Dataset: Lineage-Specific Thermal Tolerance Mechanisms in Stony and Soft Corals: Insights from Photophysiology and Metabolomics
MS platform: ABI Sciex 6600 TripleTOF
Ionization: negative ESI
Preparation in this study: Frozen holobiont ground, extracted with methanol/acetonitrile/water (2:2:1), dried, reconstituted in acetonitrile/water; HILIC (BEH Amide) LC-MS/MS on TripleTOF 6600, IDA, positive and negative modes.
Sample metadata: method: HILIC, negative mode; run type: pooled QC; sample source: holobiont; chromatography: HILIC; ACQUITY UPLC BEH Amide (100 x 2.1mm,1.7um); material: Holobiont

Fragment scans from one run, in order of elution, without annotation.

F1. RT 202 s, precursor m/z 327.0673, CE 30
Ion m/z,height
210.022,1000
193.007,62
168.007,231
119.033,243
83.048,162
42.002,87

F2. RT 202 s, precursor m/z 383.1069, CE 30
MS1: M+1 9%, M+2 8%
Ion m/z,height
321.098,1000
250.077,294
201.065,879
162.053,79
59.017,48
59.012,143

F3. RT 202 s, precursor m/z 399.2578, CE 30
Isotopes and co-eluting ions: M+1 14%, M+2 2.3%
Ion m/z,height
399.256,1000
355.264,574
284.213,73
256.976,349
194.121,182
116.069,398
115.024,140
87.058,304
61.987,206
59.016,100

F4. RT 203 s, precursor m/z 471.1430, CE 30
Ion m/z,height
245.072,177
61.988,1000
61.981,133

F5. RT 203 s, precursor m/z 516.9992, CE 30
Ion m/z,height
374.988,967
319.217,285
216.998,1000

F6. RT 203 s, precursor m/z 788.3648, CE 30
Ion m/z,height
122.020,170
61.988,1000

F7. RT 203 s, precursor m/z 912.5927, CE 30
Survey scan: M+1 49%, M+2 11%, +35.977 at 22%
Ion m/z,height
912.598,1000
750.542,18

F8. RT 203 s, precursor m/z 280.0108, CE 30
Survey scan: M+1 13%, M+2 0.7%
Ion m/z,height
181.024,393
148.035,267
122.022,605
78.033,1000
61.989,805
41.999,95

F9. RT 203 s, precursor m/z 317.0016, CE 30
Ion m/z,height
280.987,213
256.980,76
217.004,327
173.016,250
159.014,1000
141.004,339
116.924,34
59.014,305

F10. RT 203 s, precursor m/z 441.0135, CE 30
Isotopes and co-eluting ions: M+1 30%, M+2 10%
Ion m/z,height
358.981,495
217.000,1000
201.024,740

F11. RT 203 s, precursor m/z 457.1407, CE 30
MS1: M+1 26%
Ion m/z,height
216.998,1000
175.052,40
156.063,942
126.059,135
124.040,286
61.991,48

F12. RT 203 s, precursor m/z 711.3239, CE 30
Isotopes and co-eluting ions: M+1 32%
Ion m/z,height
711.327,1000
415.165,393
397.130,448
122.020,71

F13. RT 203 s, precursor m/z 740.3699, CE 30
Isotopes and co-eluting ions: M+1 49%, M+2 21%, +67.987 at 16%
Ion m/z,height
680.380,379
61.988,1000

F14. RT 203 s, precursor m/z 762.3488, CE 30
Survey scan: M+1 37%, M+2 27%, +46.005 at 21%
Ion m/z,height
762.351,1000
61.990,475

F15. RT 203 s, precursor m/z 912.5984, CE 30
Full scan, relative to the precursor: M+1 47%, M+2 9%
Ion m/z,height
912.603,1000
750.573,11
750.519,6
179.048,8
161.049,7

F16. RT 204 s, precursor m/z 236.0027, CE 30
Ion m/z,height
151.029,538
108.021,91
61.987,1000
41.999,454

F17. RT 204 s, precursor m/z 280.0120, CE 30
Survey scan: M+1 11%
Ion m/z,height
122.024,1000
78.035,663
61.988,435
41.998,344

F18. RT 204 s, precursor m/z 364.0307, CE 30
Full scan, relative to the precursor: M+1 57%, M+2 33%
Ion m/z,height
222.032,674
122.023,1000
59.010,869

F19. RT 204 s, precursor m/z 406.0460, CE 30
Ion m/z,height
264.035,1000
122.023,811
78.038,84
61.990,168

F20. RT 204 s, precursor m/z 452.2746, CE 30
Ion m/z,height
196.037,1000

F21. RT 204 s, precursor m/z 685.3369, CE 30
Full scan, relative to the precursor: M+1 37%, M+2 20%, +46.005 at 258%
Ion m/z,height
558.970,140
415.139,662
397.141,118
397.116,1000
243.211,184
235.079,91

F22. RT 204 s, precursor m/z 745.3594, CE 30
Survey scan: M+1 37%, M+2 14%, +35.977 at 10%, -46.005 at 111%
Ion m/z,height
685.327,483
415.147,417
397.134,1000
287.196,347
243.213,64
161.044,130

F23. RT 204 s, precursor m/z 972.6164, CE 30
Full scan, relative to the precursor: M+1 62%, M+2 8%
Ion m/z,height
912.605,1000

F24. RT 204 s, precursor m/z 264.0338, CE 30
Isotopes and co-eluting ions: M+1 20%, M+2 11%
Ion m/z,height
122.023,1000
78.035,650

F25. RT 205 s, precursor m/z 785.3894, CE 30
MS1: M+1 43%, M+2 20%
Ion m/z,height
725.373,406
725.339,36
673.353,138
415.153,54
415.136,235
397.136,1000
327.231,409
275.195,88
235.081,54

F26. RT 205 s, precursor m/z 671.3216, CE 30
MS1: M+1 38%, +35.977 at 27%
Ion m/z,height
415.183,40
415.143,1000
397.142,177
397.123,289
287.071,56
273.185,207
235.084,40
179.053,53

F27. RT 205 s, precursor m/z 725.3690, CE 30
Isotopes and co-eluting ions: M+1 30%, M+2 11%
Ion m/z,height
725.375,180
415.152,409
415.135,511
397.126,1000
327.232,787

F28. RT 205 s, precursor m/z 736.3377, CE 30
Ion m/z,height
676.355,202
676.310,42
673.323,64
417.141,31
416.146,58
415.144,119
398.126,174
397.135,201
278.217,36
277.207,32
276.206,61
61.988,1000

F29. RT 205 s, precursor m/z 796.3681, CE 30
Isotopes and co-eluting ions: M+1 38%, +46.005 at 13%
Ion m/z,height
709.496,241
676.325,118
673.325,117
397.112,361
275.190,75
122.024,1000

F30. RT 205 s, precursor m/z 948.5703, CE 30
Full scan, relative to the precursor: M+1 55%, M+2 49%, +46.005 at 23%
Ion m/z,height
948.579,1000
912.596,140
912.563,23
912.543,70
888.331,69

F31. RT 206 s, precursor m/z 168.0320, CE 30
Ion m/z,height
132.870,368
79.958,1000
45.993,72

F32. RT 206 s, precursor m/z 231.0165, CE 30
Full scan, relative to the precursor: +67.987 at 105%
Ion m/z,height
231.015,742
171.134,639
151.020,1000
127.018,367
96.959,481

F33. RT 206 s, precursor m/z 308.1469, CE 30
Ion m/z,height
245.072,856
188.065,1000
162.085,232
61.989,287

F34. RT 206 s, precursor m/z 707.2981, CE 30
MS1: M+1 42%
Ion m/z,height
677.338,486
490.241,310
415.146,1000
415.129,571
397.129,419

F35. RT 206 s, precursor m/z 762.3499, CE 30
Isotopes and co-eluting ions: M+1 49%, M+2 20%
Ion m/z,height
399.140,56
397.141,55
397.117,222
61.988,1000

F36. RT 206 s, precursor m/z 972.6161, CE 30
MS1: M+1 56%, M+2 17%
Ion m/z,height
912.600,1000

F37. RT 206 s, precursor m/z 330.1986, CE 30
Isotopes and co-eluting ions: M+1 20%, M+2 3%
Ion m/z,height
300.190,259
242.175,465
61.990,1000
59.013,344

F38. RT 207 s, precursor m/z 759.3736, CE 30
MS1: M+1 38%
Ion m/z,height
699.382,85
699.349,166
415.143,240
397.131,1000
305.082,41
301.213,278
235.084,31

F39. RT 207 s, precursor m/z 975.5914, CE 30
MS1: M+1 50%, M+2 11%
Ion m/z,height
975.605,1000
61.987,98

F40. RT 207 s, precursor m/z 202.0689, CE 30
Ion m/z,height
61.988,51
60.018,64
59.014,1000

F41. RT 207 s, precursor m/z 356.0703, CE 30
Ion m/z,height
113.027,346
59.014,1000

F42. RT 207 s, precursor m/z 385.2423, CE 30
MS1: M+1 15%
Ion m/z,height
385.241,1000
238.043,349
161.013,144
129.103,386

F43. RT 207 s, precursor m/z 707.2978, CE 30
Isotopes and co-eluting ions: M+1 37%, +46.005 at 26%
Ion m/z,height
647.339,268
647.318,391
415.162,214
415.137,396
397.132,1000
397.107,65
249.194,77
235.087,74
221.062,120
179.056,43

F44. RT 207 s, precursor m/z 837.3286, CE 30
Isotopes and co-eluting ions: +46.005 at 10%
Ion m/z,height
777.306,1000
695.295,946

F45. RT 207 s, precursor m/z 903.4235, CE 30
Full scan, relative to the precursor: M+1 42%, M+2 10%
Ion m/z,height
229.081,1000
170.044,157

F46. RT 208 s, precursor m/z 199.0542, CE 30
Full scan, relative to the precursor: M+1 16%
Ion m/z,height
59.015,247
59.012,678
43.002,1000

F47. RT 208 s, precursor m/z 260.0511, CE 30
Ion m/z,height
138.058,88
78.035,330
61.989,1000

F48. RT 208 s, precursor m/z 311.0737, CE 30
Ion m/z,height
168.073,1000
131.020,353
61.988,729

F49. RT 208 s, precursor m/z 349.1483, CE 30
Ion m/z,height
248.983,882
248.969,186
224.102,836
171.074,1000
128.070,466
127.086,398
59.016,45
41.996,114

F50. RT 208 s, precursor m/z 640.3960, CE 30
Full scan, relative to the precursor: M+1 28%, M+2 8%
Ion m/z,height
640.407,1000
640.360,189
640.328,75

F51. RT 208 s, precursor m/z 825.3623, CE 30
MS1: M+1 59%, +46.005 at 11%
Ion m/z,height
671.300,703
151.023,1000

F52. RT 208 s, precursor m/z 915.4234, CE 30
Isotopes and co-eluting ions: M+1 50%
Ion m/z,height
243.040,614
241.079,1000

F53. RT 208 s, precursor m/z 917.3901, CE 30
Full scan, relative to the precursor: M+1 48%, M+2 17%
Ion m/z,height
797.341,354
243.046,1000

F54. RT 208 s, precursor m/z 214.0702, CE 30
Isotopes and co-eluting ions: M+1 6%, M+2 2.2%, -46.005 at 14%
Ion m/z,height
151.024,664
108.020,261
61.989,1000

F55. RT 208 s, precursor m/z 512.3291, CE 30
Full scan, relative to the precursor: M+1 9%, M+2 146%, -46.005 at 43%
Ion m/z,height
140.006,1000

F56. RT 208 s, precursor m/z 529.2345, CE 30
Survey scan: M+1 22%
Ion m/z,height
153.054,1000

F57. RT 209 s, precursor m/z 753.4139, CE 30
Ion m/z,height
753.415,1000
693.309,779
673.325,177
437.102,547
397.146,45
275.198,189

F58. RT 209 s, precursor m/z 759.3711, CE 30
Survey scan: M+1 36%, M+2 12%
Ion m/z,height
699.428,46
699.353,292
699.308,46
415.159,46
415.139,232
415.122,50
397.131,1000
301.216,216
253.093,33

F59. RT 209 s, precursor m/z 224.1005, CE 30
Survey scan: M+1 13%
Ion m/z,height
161.043,645
61.991,1000

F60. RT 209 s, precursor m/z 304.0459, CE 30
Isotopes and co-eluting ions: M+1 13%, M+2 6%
Ion m/z,height
244.021,155
230.995,76
230.014,885
224.097,37
214.997,437
214.078,109
214.064,91
179.035,100
161.987,95
160.013,63
151.039,92
135.044,1000
110.063,169
79.958,178
61.988,293

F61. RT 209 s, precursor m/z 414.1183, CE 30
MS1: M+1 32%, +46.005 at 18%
Ion m/z,height
61.989,1000

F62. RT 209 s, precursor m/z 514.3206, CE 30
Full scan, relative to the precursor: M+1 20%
Ion m/z,height
514.320,160
496.318,78
470.308,292
470.286,1000
186.131,48
186.123,378
130.088,40

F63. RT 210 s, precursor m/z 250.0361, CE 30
Ion m/z,height
159.012,277
151.025,945
99.006,328
96.043,539
82.029,448
77.006,193
72.006,466
62.992,698
61.991,390
60.975,601
48.975,1000
41.999,605

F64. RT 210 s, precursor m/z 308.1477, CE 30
Ion m/z,height
122.063,1000

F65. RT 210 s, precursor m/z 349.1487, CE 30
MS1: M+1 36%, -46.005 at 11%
Ion m/z,height
248.981,282
248.964,382
227.901,116
224.105,496
172.976,101
171.074,1000
128.068,58
127.087,403
41.999,190
40.020,48

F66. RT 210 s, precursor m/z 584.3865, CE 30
Ion m/z,height
510.345,1000

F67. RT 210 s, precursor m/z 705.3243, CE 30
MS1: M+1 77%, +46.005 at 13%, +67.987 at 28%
Ion m/z,height
415.149,442
397.142,1000
397.119,216
287.070,184
247.167,299
101.027,82

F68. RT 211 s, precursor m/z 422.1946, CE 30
Ion m/z,height
137.025,1000

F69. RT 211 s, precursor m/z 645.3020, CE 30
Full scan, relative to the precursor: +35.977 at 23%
Ion m/z,height
502.048,356
415.141,851
397.134,792
247.169,1000
235.081,61
141.017,142
61.989,31

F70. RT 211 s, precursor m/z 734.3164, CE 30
Ion m/z,height
674.359,124
674.336,261
416.144,175
415.140,207
398.137,807
397.131,1000
305.083,42
276.204,112
275.200,226
235.080,32
61.989,161

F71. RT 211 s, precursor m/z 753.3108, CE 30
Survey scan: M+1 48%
Ion m/z,height
735.279,46
693.321,221
693.283,663
437.114,1000
398.138,134
397.131,100

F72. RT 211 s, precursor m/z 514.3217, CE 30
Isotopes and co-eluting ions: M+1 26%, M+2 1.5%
Ion m/z,height
514.324,114
470.294,1000
470.268,145
470.236,72
186.125,129

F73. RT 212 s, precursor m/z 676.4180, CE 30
Ion m/z,height
598.396,1000
539.310,167
417.157,98
398.130,96
397.137,479
365.285,368
347.255,538
276.201,120

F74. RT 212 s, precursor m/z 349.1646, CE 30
Ion m/z,height
248.990,96
248.963,434
224.102,664
224.091,92
180.111,451
171.075,1000
128.073,537
127.087,655
52.019,44
41.999,59
